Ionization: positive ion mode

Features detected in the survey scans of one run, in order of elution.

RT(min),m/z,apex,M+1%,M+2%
9.84,1179.283,1.1e1,-,-
9.85,183.078,5.6e1,-,-
9.86,139.989,2.4e1,-,-
9.87,154.985,2.0e1,-,-
9.87,184.084,1.6e1,-,-
9.89,111.987,2.0e1,-,-
9.90,143.963,1.7e1,-,-
9.93,130.972,4.0e1,-,-
9.94,130.011,1.7e1,-,-
9.94,186.954,3.9e1,-,-
9.95,102.019,1.2e1,-,-
9.98,111.523,1.8e1,-,-
9.99,112.962,1.3e1,-,-
10.00,158.003,3.1e1,-,-
10.00,130.011,1.9e1,-,-
10.01,130.969,3.2e1,-,-
10.01,117.966,1.2e1,-,-
10.03,128.956,4.1e1,-,-
10.04,171.987,1.2e1,-,-
10.06,446.225,7.6e1,-,-
10.06,437.168,5.0e1,-,-
10.06,119.087,1.7e1,-,-
10.07,141.964,3.8e1,-,-
10.07,110.022,2.8e1,-,-
10.08,186.956,4.1e1,-,-
10.09,111.521,1.8e1,-,-
10.09,165.987,1.2e1,-,-
10.10,143.955,1.7e1,-,-
10.10,241.886,1.4e1,-,-
10.11,318.286,6.0e1,-,-
10.11,111.986,1.5e1,-,-
10.14,186.959,3.5e1,-,-
10.15,141.001,1.5e1,-,-
10.16,130.014,1.6e1,-,-
10.17,100.513,2.4e1,-,-
10.18,360.300,4.9e1,-,-
10.19,128.956,3.7e1,-,-
10.20,158.001,2.6e1,-,-
10.22,139.992,2.2e1,-,-
10.22,130.014,1.6e1,-,-
10.22,545.202,1.4e1,-,-
10.22,112.523,1.2e1,-,-
10.23,141.966,3.7e1,-,-
10.23,111.524,1.7e1,-,-
10.24,139.989,2.2e1,-,-
10.24,111.988,1.5e1,-,-
10.24,113.017,1.4e1,-,-
10.26,347.291,2.3e1,-,-
10.27,346.281,6.4e1,-,-
10.27,186.956,3.8e1,-,-
10.27,191.178,2.4e1,-,-
10.28,130.969,2.8e1,-,-
10.29,361.293,1.7e1,-,-
10.30,705.788,4.1e1,123,-
10.30,404.315,2.4e1,-,-
10.30,615.256,2.0e1,-,-
10.31,704.279,4.8e1,-,-
10.31,696.335,2.8e1,-,-
10.31,673.248,1.6e1,-,-
10.31,633.235,1.6e1,-,-
10.31,366.625,1.6e1,-,-
10.32,702.288,3.3e1,-,-
10.32,571.204,2.3e1,-,-
10.32,715.274,1.7e1,-,-
10.32,368.127,5.7e1,27,-
10.32,1375.589,1.7e1,-,-
10.32,112.527,1.2e1,-,-
10.33,130.971,3.3e1,-,-
10.35,474.222,2.3e1,-,-
10.38,390.302,2.4e1,-,-
10.38,381.250,3.9e1,-,-
10.38,128.954,3.3e1,-,-
10.38,143.959,1.6e1,-,-
10.38,154.993,1.6e1,-,-
10.39,110.024,2.2e1,-,-
10.40,128.958,4.2e1,-,-
10.40,111.984,1.4e1,-,-
10.41,186.958,3.5e1,-,-
10.43,141.968,4.2e1,-,-
10.43,158.004,2.5e1,-,-
10.43,130.012,1.8e1,-,-
10.44,213.144,1.8e1,-,-
10.44,115.969,1.7e1,-,-
10.44,117.964,1.1e1,-,-
10.49,113.968,4.5e1,-,-
10.49,452.219,3.1e1,-,-
10.49,241.882,1.3e1,-,-
10.49,181.120,1.2e1,-,-
10.50,130.968,3.2e1,-,-
10.50,493.250,1.6e1,-,-
10.50,169.979,1.2e1,-,-
10.51,184.986,2.1e1,-,-
10.51,111.523,1.7e1,-,-
10.52,110.021,2.8e1,-,-
10.53,186.956,2.8e1,-,-
10.53,115.968,2.7e1,-,-
10.57,1045.418,2.6e1,-,-
10.57,269.165,2.6e1,-,-
10.58,722.378,6.6e1,-,-
10.58,633.233,6.5e1,-,-
10.58,243.204,6.5e1,-,-
10.58,1042.437,3.9e1,108,-
10.58,728.244,3.0e1,-,-
10.58,1354.610,2.7e1,-,-
10.58,368.626,2.7e1,-,-
10.58,703.796,2.5e1,-,-
10.58,731.736,2.1e1,-,-
10.59,368.129,6.6e1,-,-
10.59,707.276,5.7e1,-,-
10.59,1370.650,5.2e1,-,-
10.59,569.198,4.3e1,-,-
10.59,593.203,3.9e1,-,-
10.59,1371.636,3.4e1,-,-
10.59,734.253,2.7e1,-,-
10.59,309.200,2.4e1,-,-
10.59,244.210,2.1e1,-,-
10.59,1381.562,1.9e1,-,-
10.59,615.251,1.2e1,-,-
10.60,366.128,4.7e1,-,-
10.60,577.242,2.8e1,-,-
10.60,668.286,2.3e1,-,-
10.60,358.136,1.9e1,-,-
10.60,665.219,1.7e1,-,-
10.60,1355.630,1.7e1,-,-
10.60,753.213,1.3e1,-,-
10.60,578.231,1.2e1,-,-
10.60,128.958,2.5e1,-,-
10.60,229.141,1.9e1,-,-
10.60,729.247,1.5e1,-,-
10.61,595.243,5.3e1,-,-
10.61,571.207,2.8e1,-,-
10.61,573.195,1.8e1,-,-
10.61,777.221,1.2e1,-,-
10.61,649.177,1.1e1,-,-
10.62,468.278,4.1e1,-,-
10.63,1153.565,2.4e1,-,-
10.64,304.293,2.1e1,-,-
10.64,184.986,1.7e1,-,-
10.66,478.261,5.8e1,25,-
10.69,130.010,1.8e1,-,-
10.69,111.985,1.4e1,-,-
10.70,112.517,1.2e1,-,-
10.71,617.193,2.9e1,-,-
10.71,1035.541,1.6e1,50,-
10.71,113.023,1.2e1,-,-
10.71,158.004,2.3e1,-,-
10.71,286.611,2.1e1,-,-
10.72,452.216,5.6e1,-,-
10.72,412.192,4.6e1,-,-
10.72,545.242,2.5e1,-,-
10.72,618.205,1.7e1,-,-
10.73,412.185,4.5e1,-,-
10.75,113.969,4.5e1,-,-
10.75,139.989,2.8e1,-,-
10.75,184.981,2.2e1,-,-
10.76,128.956,3.2e1,-,-
10.76,154.997,2.4e1,-,-
10.76,143.959,2.0e1,-,-
10.77,110.022,2.9e1,-,-
10.78,130.966,2.5e1,-,-
10.78,115.968,2.1e1,-,-
10.79,141.963,4.0e1,-,-
10.82,100.513,3.0e1,-,-
10.85,158.961,7.1e1,-,-
10.87,140.999,1.7e1,-,-
10.87,169.973,1.3e1,-,-
10.87,130.011,1.9e1,-,-
10.87,1016.454,1.4e1,-,-
10.87,241.880,1.2e1,-,-
10.88,184.986,2.6e1,-,-
10.91,184.981,2.1e1,-,-
10.91,156.986,1.1e1,-,-
10.92,139.993,3.1e1,-,-
10.92,115.968,2.7e1,-,-
10.93,111.524,2.2e1,-,-
10.93,112.520,1.2e1,-,-
10.94,113.971,4.3e1,-,-
10.94,102.018,1.3e1,-,-
10.95,596.255,1.7e1,-,-
10.96,595.238,4.6e1,-,-
10.96,141.964,4.1e1,-,-
10.96,158.000,2.2e1,-,-
10.96,317.192,1.3e1,-,-
10.96,649.159,1.2e1,-,-
10.97,139.990,3.1e1,-,-
10.97,348.123,2.9e1,-,-
10.98,331.114,3.3e1,-,-
10.98,617.232,2.9e1,-,-
11.00,130.971,2.9e1,-,-
11.00,775.376,1.2e1,-,-
11.03,494.294,3.9e1,-,-
11.03,430.866,2.7e1,-,-
11.04,100.514,3.1e1,-,-
11.04,154.985,1.8e1,-,-
11.05,113.967,3.9e1,-,-
11.06,184.985,2.4e1,-,-
11.07,128.954,3.4e1,-,-
11.07,115.969,2.4e1,-,-
11.09,140.994,1.5e1,-,-
11.09,113.019,1.4e1,-,-
11.09,143.959,1.7e1,-,-
11.09,111.983,1.3e1,-,-
11.10,100.511,2.8e1,-,-
11.10,561.149,2.5e1,-,-
11.10,1009.430,1.7e1,82,-
11.10,117.963,1.2e1,-,-
11.11,141.965,3.7e1,-,-
11.12,469.209,3.6e1,-,-
11.12,559.143,3.1e1,-,-
11.12,701.325,2.1e1,-,-
11.12,494.286,1.9e1,-,-
11.13,102.018,1.4e1,-,-
11.14,558.133,3.7e1,-,-
11.14,130.014,2.3e1,-,-
11.15,130.973,2.4e1,-,-
11.15,775.363,1.1e1,-,-
11.16,169.978,1.1e1,-,-
11.17,158.962,5.9e1,-,-
11.18,291.183,7.1e1,-,-
11.18,158.005,3.0e1,-,-
11.18,494.295,2.7e1,-,-
11.20,113.970,5.3e1,-,-
11.20,141.959,2.9e1,-,-
11.20,276.152,1.3e1,-,-
11.21,337.260,6.5e1,-,-
11.22,143.963,2.5e1,-,-
11.24,997.563,1.2e1,-,-
11.25,452.215,7.3e1,-,-
11.25,412.193,4.1e1,-,-
11.25,145.948,1.2e1,-,-
11.26,619.218,3.0e1,-,-
11.26,581.241,2.7e1,-,-
11.26,523.316,4.8e1,-,-
11.26,112.521,1.6e1,-,-
11.26,184.073,1.4e1,-,-
11.26,335.151,1.1e1,-,-
11.27,184.988,2.1e1,-,-
11.28,186.962,3.0e1,-,-
11.28,603.219,2.1e1,-,-
11.28,535.175,1.6e1,-,-
11.28,182.965,1.6e1,-,-
11.29,633.160,6.0e1,-,-
11.29,632.150,3.8e1,-,-
11.29,113.020,1.6e1,-,-
11.30,158.965,5.5e1,-,-
11.31,602.210,1.5e1,-,-
11.31,287.622,2.1e1,-,-
11.32,638.145,1.5e1,-,-
11.32,112.519,1.4e1,-,-
11.33,261.215,5.0e1,-,-
11.33,279.221,1.7e1,-,-
11.34,532.324,4.4e1,-,-
11.34,498.289,2.5e1,-,-
11.34,515.292,1.9e1,-,-
11.35,532.314,4.9e1,-,-
11.36,139.992,3.7e1,-,-
11.36,263.228,2.5e1,-,-
11.37,141.963,3.5e1,-,-
11.37,337.260,5.5e1,-,-
11.37,482.296,5.3e1,-,-
11.37,355.271,4.2e1,-,-
11.37,113.967,3.6e1,-,-
11.37,732.247,2.7e1,-,-
11.37,130.969,1.6e1,-,-
11.38,482.289,4.5e1,-,-
11.38,111.524,2.7e1,-,-
11.40,697.365,1.5e1,-,-
11.41,560.342,2.9e1,-,-
11.41,128.954,2.5e1,-,-
11.42,113.018,1.7e1,-,-
11.42,115.969,1.8e1,-,-
11.43,558.128,5.1e1,-,-
11.43,403.132,2.4e1,-,-
11.43,564.153,1.3e1,-,-
11.44,559.144,5.1e1,-,-
11.44,139.988,3.2e1,-,-
11.44,241.191,3.2e1,-,-
11.44,1063.342,2.5e1,-,-
11.44,275.197,1.6e1,-,-
11.44,461.152,1.2e1,-,-
11.45,1063.368,2.6e1,-,-
11.45,370.145,2.2e1,-,-
11.45,155.015,2.2e1,-,-
11.45,293.202,1.9e1,-,-
11.45,1033.404,1.8e1,-,-
11.45,1062.329,1.7e1,-,-
11.46,561.143,6.8e1,-,-
11.46,534.185,3.9e1,-,-
11.46,481.260,3.4e1,-,-
11.46,110.022,2.4e1,-,-
11.46,1067.348,2.1e1,-,-
11.46,993.438,1.5e1,-,-
11.47,507.237,7.6e1,-,-
11.47,955.503,5.9e1,-,-
11.47,563.141,3.2e1,-,-
11.47,524.254,3.2e1,-,-
11.47,467.105,2.8e1,-,-
11.47,1037.387,2.0e1,95,-
11.47,529.214,7.0e1,-,-
11.47,956.490,3.9e1,-,-
11.47,506.242,3.6e1,-,-
11.47,1013.425,2.0e1,-,-
11.48,500.249,4.9e1,-,-
11.48,281.073,1.8e1,-,-
11.48,539.722,1.5e1,-,-
11.49,1080.409,2.3e1,-,-
11.49,182.972,1.4e1,-,-
11.50,1046.479,4.3e1,-,-
11.50,413.187,3.3e1,-,-
11.50,540.714,2.5e1,56,-
11.50,1082.421,1.7e1,-,-
11.50,540.212,1.4e1,-,-
11.51,546.757,3.3e1,-,-
11.51,1128.442,1.8e1,-,-
11.52,548.265,6.4e1,-,-
11.52,287.618,5.6e1,-,-
11.52,619.212,4.4e1,-,-
11.52,576.214,2.2e1,-,-
11.53,278.612,2.6e1,-,-
11.53,287.112,2.3e1,-,-
11.53,100.013,1.2e1,-,-
11.53,566.313,1.1e1,-,-
11.53,288.618,4.5e1,-,-
11.55,602.212,2.5e1,-,-
11.55,143.962,1.2e1,-,-
11.56,115.971,3.0e1,-,-
11.56,603.193,1.9e1,-,-
11.57,601.223,4.2e1,-,-
11.57,243.206,3.7e1,-,-
11.57,632.143,3.7e1,-,-
11.57,405.238,2.3e1,-,-
11.57,112.520,1.5e1,-,-
11.58,553.238,4.0e1,-,-
11.58,498.285,3.1e1,-,-
11.58,634.157,2.4e1,-,-
11.58,311.011,2.0e1,-,-
11.58,1147.417,1.7e1,-,-
11.58,515.287,5.1e1,-,-
11.58,571.204,4.0e1,-,-
11.58,637.165,3.9e1,-,-
11.58,545.746,3.6e1,-,-
11.58,311.018,3.2e1,-,-
11.58,1149.400,2.8e1,-,-
11.58,542.743,2.1e1,-,-
11.58,423.258,1.8e1,-,-
11.59,569.199,6.2e1,-,-
11.59,286.112,2.3e1,-,-
11.60,533.310,5.4e1,-,-
11.60,139.994,3.1e1,-,-
11.60,573.206,1.8e1,-,-
11.60,130.972,1.7e1,-,-
11.62,479.271,1.1e1,-,-
11.63,619.219,3.1e1,-,-
11.63,492.285,2.6e1,-,-
11.63,130.017,1.7e1,-,-
11.64,632.167,2.1e1,-,-
11.64,309.012,1.3e1,-,-
11.64,158.007,2.3e1,-,-
11.65,679.368,1.5e1,-,-
11.67,113.970,3.9e1,-,-
11.68,130.012,2.2e1,-,-
11.69,139.991,4.0e1,-,-
11.70,169.980,1.3e1,-,-
11.71,128.957,2.8e1,-,-
11.71,679.355,1.8e1,-,-
11.72,158.003,2.9e1,-,-
11.73,184.983,2.7e1,-,-
11.75,335.136,2.4e1,-,-
11.76,113.016,1.8e1,-,-
11.76,332.322,1.6e1,-,-
11.77,143.964,3.5e1,-,-
11.77,165.990,1.2e1,-,-
11.78,544.235,1.4e1,-,-
11.79,141.958,3.8e1,-,-
11.81,130.974,1.7e1,-,-
11.82,455.266,1.5e1,-,-
11.83,101.077,1.1e1,-,-
11.85,184.984,2.9e1,-,-
11.86,529.223,6.7e1,-,-
11.86,115.967,2.3e1,-,-
11.87,465.234,3.2e1,-,-
11.87,560.140,2.2e1,-,-
11.88,336.244,4.4e1,-,-
11.88,128.953,2.1e1,-,-
11.89,336.249,4.1e1,-,-
11.89,563.157,2.1e1,-,-
11.90,530.226,1.7e1,-,-
11.90,455.191,1.5e1,-,-
11.91,433.209,4.1e1,-,-
11.93,113.970,3.7e1,-,-
11.93,113.022,1.4e1,-,-
11.93,469.119,1.4e1,-,-
11.94,433.217,4.8e1,-,-
11.94,679.369,2.9e1,-,-
11.96,520.320,1.4e1,-,-
11.97,158.963,5.4e1,-,-
11.97,111.524,3.4e1,-,-
11.97,337.258,1.2e1,-,-
11.97,139.994,3.9e1,-,-
11.99,115.970,2.3e1,-,-
